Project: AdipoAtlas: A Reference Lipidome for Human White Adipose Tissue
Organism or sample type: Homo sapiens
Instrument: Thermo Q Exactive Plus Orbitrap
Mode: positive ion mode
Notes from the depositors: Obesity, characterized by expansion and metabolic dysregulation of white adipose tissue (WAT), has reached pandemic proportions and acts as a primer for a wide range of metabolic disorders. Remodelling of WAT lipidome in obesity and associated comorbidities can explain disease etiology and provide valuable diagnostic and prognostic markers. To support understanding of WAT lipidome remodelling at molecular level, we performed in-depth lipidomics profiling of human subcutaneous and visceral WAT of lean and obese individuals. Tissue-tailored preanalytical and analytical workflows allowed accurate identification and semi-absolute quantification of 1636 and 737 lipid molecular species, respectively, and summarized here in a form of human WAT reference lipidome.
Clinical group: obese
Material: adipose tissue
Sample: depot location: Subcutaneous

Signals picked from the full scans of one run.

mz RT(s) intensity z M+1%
216.923 507 5.4e5 - -
100.076 508 5.6e6 - -
408.368 508 1.1e6 1 29
802.588 508 5.3e5 - -
118.065 509 2.1e6 - -
214.084 509 1.1e6 - -
100.076 510 5.7e6 - -
214.095 511 9.3e5 - -
141.000 512 3.8e6 - -
103.956 513 1.6e6 - -
758.562 513 6.2e5 1 37
379.282 514 6.2e5 - -
375.227 514 6.1e5 1 25
364.342 514 1.6e6 1 21
325.211 514 1.5e6 1 21
546.353 514 1.3e6 - -
214.084 514 1.1e6 - -
347.315 514 6.3e5 1 27
387.182 515 9.5e5 - -
393.199 515 1.4e6 - -
100.076 516 5.7e6 - -
525.375 517 2.0e6 1 16
353.266 517 5.8e6 - -
223.096 517 6.5e5 - -
146.980 518 4.7e6 - -
100.076 518 5.8e6 - -
714.536 518 6.6e5 1 41
282.279 520 2.0e6 1 20
354.269 520 1.2e6 1 9
303.289 521 1.9e6 - -
308.295 521 9.9e5 1 24
118.065 522 2.2e6 - -
320.316 523 1.3e6 1 24
506.457 523 3.3e6 1 31
104.107 523 1.5e6 - -
177.055 523 1.3e6 - -
758.483 523 1.1e6 1 48
670.510 523 6.6e5 1 39
386.326 526 2.4e6 1 22
363.253 527 6.1e5 - -
626.484 527 7.9e5 1 33
395.256 530 1.8e6 1 23
374.326 530 1.7e6 1 21
339.289 530 5.1e5 1 29
357.300 531 2.1e6 1 23
121.966 531 7.5e5 - -
141.000 531 3.3e6 - -
100.076 532 5.4e6 - -
214.084 532 1.3e6 - -
118.065 533 2.1e6 - -
582.457 534 1.0e6 1 35
114.092 535 1.2e6 - -
214.084 536 1.3e6 - -
105.954 536 6.7e5 - -
283.263 539 5.4e5 1 21
141.000 540 3.6e6 - -
118.065 540 2.1e6 - -
538.431 541 1.3e6 - -
214.084 541 9.6e5 - -
141.000 541 3.3e6 - -
100.076 542 5.6e6 - -
114.092 543 1.2e6 - -
540.426 543 1.0e6 1 34
219.174 545 1.2e6 - -
540.439 545 7.7e5 - -
494.405 546 1.8e6 1 28
118.065 547 2.1e6 - -
219.174 549 1.3e6 1 19
118.065 550 2.1e6 - -
214.095 550 1.1e6 - -
117.018 551 1.2e6 - -
214.084 551 1.1e6 - -
341.269 552 4.0e6 1 22
363.250 552 2.8e6 1 23
229.143 552 1.1e6 - -
386.326 552 7.0e5 1 28
379.224 552 6.6e5 - -
223.096 553 7.0e5 - -
450.379 553 2.5e6 1 26
125.986 554 1.2e6 - -
214.095 555 1.1e6 - -
520.421 555 7.3e5 1 29
177.055 555 1.3e6 - -
469.444 555 5.2e5 - -
102.092 556 3.1e6 - -
114.092 556 1.3e6 - -
468.441 557 9.2e5 - -
382.354 557 8.6e5 1 21
382.378 557 5.2e5 - -
389.326 559 6.5e5 - -
420.324 559 4.4e6 1 29
785.710 559 3.0e6 1 54
334.310 559 2.9e6 1 27
364.357 559 1.2e6 - -
177.055 559 1.2e6 - -
213.185 559 1.0e6 - -
165.091 560 2.6e6 - -
118.065 560 2.2e6 - -
116.107 560 5.4e5 - -
266.284 560 1.5e6 1 21
214.084 560 1.3e6 - -
141.000 561 3.8e6 - -
374.326 561 1.0e6 - -
382.381 562 9.7e5 1 27
228.196 562 5.8e5 1 15
177.055 563 1.2e6 - -
476.394 563 7.1e5 1 33
121.966 564 6.9e5 - -
446.376 565 1.2e6 - -
464.410 565 6.7e5 1 36
445.367 566 5.3e5 - -
492.441 566 1.4e6 1 40
214.095 566 1.2e6 - -
664.115 566 7.7e5 - -
345.300 567 1.0e6 - -
468.357 567 2.2e6 - -
469.366 568 2.8e6 1 37
362.326 568 8.7e5 1 21
485.339 568 1.6e6 1 31
105.954 568 7.0e5 - -
663.781 568 6.7e5 1 39
367.282 569 1.3e6 1 23
432.368 569 7.8e5 1 25
484.331 569 5.3e5 - -
356.909 569 5.3e5 - -
214.084 570 1.1e6 - -
141.000 571 3.9e6 - -
159.030 571 8.2e5 - -
102.092 572 3.1e6 - -
226.951 572 2.0e6 - -
216.923 572 6.7e5 - -
649.105 573 9.1e5 3 110
270.279 574 1.4e6 - -
223.133 574 7.9e5 1 19
480.426 574 6.1e5 - -
288.922 575 1.6e6 - -
220.934 576 1.1e6 - -
635.099 576 7.5e5 - -
634.764 577 1.3e6 - -
223.096 577 6.5e5 - -
634.430 578 1.5e6 - -
620.423 578 1.1e6 - -
379.318 578 9.5e5 - -
619.755 579 1.6e6 3 101
433.331 580 6.1e5 1 28
605.079 582 1.8e6 3 104
214.084 582 1.2e6 - -
216.923 583 6.1e5 - -
606.082 583 5.4e5 - -
177.055 583 1.3e6 - -
223.096 583 6.9e5 - -
605.748 584 1.1e6 - -
591.073 585 1.0e6 - -
876.588 586 6.6e5 - -
590.404 587 1.9e6 3 104
877.090 588 5.3e5 1 31
214.085 589 1.1e6 - -
102.092 590 3.1e6 - -
328.321 590 1.9e6 1 23
453.295 590 5.5e5 1 35
431.313 591 1.0e6 - -
223.096 591 7.3e5 - -
350.303 591 6.9e5 1 23
575.728 591 1.8e6 3 82
177.055 591 1.3e6 - -
146.980 592 4.6e6 - -
854.575 592 9.5e5 1 53
436.399 593 7.6e5 1 29
576.397 594 7.1e5 - -
561.053 594 1.1e6 3 80
855.077 595 1.1e6 - -
145.985 595 5.4e5 - -
832.562 597 1.7e6 2 85
339.287 598 9.0e5 1 21
146.980 599 4.6e6 - -
164.920 600 7.7e5 - -
431.169 600 7.3e5 - -
810.549 601 1.9e6 2 83
214.095 601 9.5e5 - -
141.000 602 4.0e6 - -
214.084 602 1.4e6 - -
369.199 602 5.7e5 1 19
363.182 602 5.2e5 1 20
214.085 602 1.1e6 - -
546.378 602 7.4e5 3 71
365.302 603 6.3e5 1 22
160.023 604 5.4e5 - -
436.317 604 5.2e5 - -
788.536 606 2.0e6 2 95
114.092 606 1.2e6 - -
102.092 606 2.5e6 - -
283.205 607 6.7e5 2 51
214.095 607 1.2e6 - -
214.084 609 1.2e6 - -
327.227 609 5.9e5 1 19
426.394 609 5.6e5 1 40
534.374 609 3.5e6 1 34
909.783 609 2.7e6 1 54
524.345 609 7.7e5 1 31
482.360 610 5.3e6 1 30
389.197 610 1.4e6 - -
767.526 610 9.1e5 - -
186.044 610 6.6e5 - -
492.383 610 1.8e6 1 27
141.000 611 4.0e6 - -
177.055 611 1.4e6 - -
125.986 611 1.4e6 - -
146.980 612 4.2e6 - -
223.096 612 6.9e5 - -
433.331 612 3.8e6 1 28
766.523 612 2.4e6 2 85
118.065 612 2.1e6 1 12
193.086 612 1.4e6 1 13
745.513 612 8.5e5 - -
362.236 612 6.7e5 - -
625.447 612 5.3e5 1 47
450.358 614 5.2e5 - -
102.092 615 3.3e6 - -
744.510 615 2.3e6 2 72
395.214 615 2.3e6 1 23
463.202 615 5.1e5 - -
141.000 615 3.7e6 - -
400.378 615 1.7e6 1 24
551.425 615 1.0e6 - -
501.355 615 7.2e5 1 34
422.360 615 7.1e5 - -
215.089 616 1.4e6 - -
214.084 616 1.3e6 - -
214.095 617 1.4e6 - -
392.373 617 9.5e5 1 22
223.096 617 7.2e5 - -
332.292 618 1.6e6 1 21
396.383 618 9.6e5 1 29
279.159 620 2.1e6 1 17
167.034 620 7.2e5 - -
436.342 621 4.2e6 1 26
393.291 621 1.0e6 - -
723.500 621 7.2e5 1 14
102.092 622 2.6e6 - -
429.240 623 2.2e6 1 25
722.497 623 1.9e6 2 73
487.357 623 5.2e5 1 36
549.409 623 4.0e6 1 42
567.420 623 2.8e6 1 45
700.484 623 1.4e6 1 33
469.346 623 5.6e5 1 36
214.084 625 1.2e6 - -
223.096 625 7.1e5 - -
118.065 626 2.2e6 - -
700.985 626 1.0e6 1 18
102.092 626 3.1e6 - -
565.404 627 9.6e5 - -
114.092 628 1.2e6 - -
164.013 630 7.6e5 - -
141.000 631 3.7e6 - -
177.055 631 1.4e6 - -
160.023 631 5.6e5 - -
118.065 633 2.2e6 - -
393.297 634 3.4e6 1 24
416.373 634 1.7e6 1 26
401.341 634 1.1e6 - -
678.471 634 9.6e5 2 78
409.271 634 7.6e5 1 30
388.342 635 2.0e6 1 20
259.190 635 5.7e5 - -
141.000 636 3.9e6 - -
118.065 636 2.2e6 - -
114.092 637 1.2e6 - -
656.458 637 7.7e5 2 79
419.313 637 6.7e5 - -
397.331 637 6.3e5 1 34
102.092 638 3.0e6 - -
214.084 639 1.3e6 - -
319.299 640 9.9e5 1 31
223.096 640 7.8e5 - -
358.308 640 4.8e6 1 26
374.282 640 1.8e6 1 25
381.384 640 1.5e6 1 23
199.189 641 1.6e6 1 8
177.055 642 1.4e6 - -
634.445 642 6.1e5 2 76
212.074 642 1.9e6 - -
102.092 646 2.7e6 - -
141.000 647 4.0e6 - -
325.310 648 1.3e6 1 25
342.337 648 1.3e6 1 23
397.271 648 8.0e5 1 30
214.085 649 1.1e6 - -
223.096 649 7.7e5 - -
177.055 649 1.4e6 - -
673.459 649 5.3e5 - -
118.065 650 2.1e6 - -
423.347 650 8.9e5 - -
102.092 651 2.9e6 - -
114.092 651 1.2e6 - -
159.011 651 1.2e6 - -
118.065 652 2.1e6 - -
331.320 653 6.2e5 1 23
348.347 653 1.0e6 1 23
223.096 653 8.3e5 - -
214.084 654 1.1e6 - -
603.426 655 6.4e5 2 69
658.449 655 8.0e5 3 94
214.084 656 1.2e6 - -
644.108 657 9.1e5 1 13
118.065 659 2.0e6 - -
643.774 659 9.4e5 1 36
177.055 659 1.5e6 - -
338.341 659 7.9e5 - -
118.065 661 1.9e6 - -
644.443 661 5.8e5 - -
581.915 662 6.5e5 - -
358.308 662 5.7e5 - -
118.065 662 2.1e6 - -
629.098 663 1.3e6 1 23
629.433 664 1.2e6 3 58
581.413 664 9.7e5 1 20
199.189 665 1.6e6 - -
121.966 665 8.4e5 - -
102.092 666 2.7e6 - -
614.757 667 1.4e6 3 56
158.964 667 6.4e5 - -
118.065 667 2.2e6 - -
214.085 667 1.2e6 - -
141.000 670 3.9e6 - -
214.085 670 1.2e6 - -
614.423 670 1.4e6 - -
223.096 670 7.5e5 - -
160.023 670 6.3e5 - -
599.748 671 1.5e6 3 92
114.092 671 1.2e6 - -
559.400 671 1.2e6 2 58
463.378 671 1.2e6 - -
312.326 671 6.5e5 1 25
102.092 671 2.9e6 - -
214.085 671 1.1e6 - -
103.956 672 1.6e6 - -
164.920 672 8.3e5 - -
478.410 674 5.1e5 1 31
217.089 675 9.9e5 - -
223.096 675 8.5e5 - -
118.065 675 2.1e6 - -
585.072 676 1.2e6 3 92
868.591 676 6.9e5 - -
324.326 677 1.5e6 1 22
537.387 679 1.0e6 2 61
869.093 679 6.5e5 - -
570.397 680 8.6e5 3 90
214.085 680 1.1e6 - -
141.000 682 3.8e6 - -
214.095 682 1.3e6 - -
539.403 682 5.8e5 - -
846.578 683 1.1e6 2 92
434.384 683 5.6e5 1 28
102.092 685 2.6e6 - -
118.065 686 2.1e6 - -
214.084 686 1.2e6 - -
824.565 687 1.4e6 2 91
177.055 688 1.4e6 - -
114.092 688 1.2e6 - -
515.374 688 8.9e5 2 55
164.013 688 8.7e5 - -
288.922 689 1.7e6 - -
568.457 689 6.5e5 1 36
368.425 689 5.6e5 - -
118.065 689 2.2e6 - -
103.956 689 1.5e6 - -
236.071 690 5.5e5 1 12
517.390 690 6.3e5 2 64
141.000 692 3.8e6 - -
802.552 692 1.6e6 2 90
177.055 692 1.5e6 - -
214.084 692 1.4e6 - -
121.966 692 8.3e5 - -
223.096 692 7.6e5 - -
214.095 693 9.7e5 - -
146.980 694 5.0e6 - -
216.923 694 7.8e5 - -
102.092 695 3.7e6 - -
780.539 695 1.5e6 - -
114.092 695 1.3e6 - -
141.000 696 3.3e6 - -
220.934 697 1.2e6 - -
493.361 697 5.1e5 2 53
781.040 697 1.3e6 - -
164.921 698 8.8e5 - -
141.000 699 3.8e6 - -
336.326 699 6.5e5 1 29
781.542 700 7.1e5 - -
223.096 701 7.6e5 - -
549.409 701 6.7e5 1 55
758.525 701 1.5e6 - -
441.297 702 1.2e6 - -
759.027 703 1.2e6 2 46
212.074 703 1.9e6 - -
164.921 703 7.9e5 - -
356.909 703 6.4e5 1 8
103.956 704 1.5e6 - -
502.344 704 6.6e5 - -
214.084 704 1.1e6 - -
